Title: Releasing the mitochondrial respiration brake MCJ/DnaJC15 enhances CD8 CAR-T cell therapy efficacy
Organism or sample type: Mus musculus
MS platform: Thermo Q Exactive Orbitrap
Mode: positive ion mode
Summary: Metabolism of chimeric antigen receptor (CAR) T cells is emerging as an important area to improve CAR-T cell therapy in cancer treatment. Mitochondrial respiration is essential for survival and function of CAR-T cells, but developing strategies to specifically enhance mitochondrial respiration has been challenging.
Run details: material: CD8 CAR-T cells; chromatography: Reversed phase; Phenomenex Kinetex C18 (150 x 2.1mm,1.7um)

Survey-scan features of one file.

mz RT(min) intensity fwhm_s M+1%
519.883 0.53 1.8e5 2 -
537.894 0.53 1.3e5 2 -
536.863 0.53 1.0e5 2 -
362.268 0.53 8.3e4 2 -
351.612 0.53 6.8e4 1 -
354.597 0.53 4.3e4 1 -
558.887 0.53 4.2e4 1 -
487.875 0.53 4.0e4 1 -
375.291 0.53 3.9e4 2 -
329.930 0.54 9.5e5 2 -
331.598 0.54 8.4e5 2 -
351.277 0.54 6.7e5 2 -
357.281 0.54 6.3e5 2 -
323.926 0.54 5.4e5 2 -
361.616 0.54 4.0e5 2 -
514.891 0.54 3.7e5 2 -
339.261 0.54 3.5e5 2 -
505.886 0.54 3.2e5 2 -
363.284 0.54 3.1e5 2 -
343.940 0.54 2.8e5 2 49
341.937 0.54 2.7e5 2 -
369.288 0.54 2.5e5 2 -
529.368 0.54 1.9e5 2 -
358.941 0.54 1.9e5 2 -
528.889 0.54 1.9e5 2 -
339.270 0.54 1.7e5 2 -
355.947 0.54 1.5e5 2 36
510.878 0.54 1.2e5 2 -
365.263 0.54 1.1e5 1 52
496.881 0.54 1.1e5 2 -
542.886 0.54 1.0e5 2 -
331.933 0.54 9.9e4 1 -
348.593 0.54 9.7e4 2 -
330.264 0.54 9.5e4 2 90
334.273 0.54 9.1e4 1 -
350.261 0.54 8.9e4 1 -
526.399 0.54 8.8e4 2 -
356.265 0.54 8.6e4 2 -
501.873 0.54 8.5e4 1 -
327.254 0.54 7.8e4 1 -
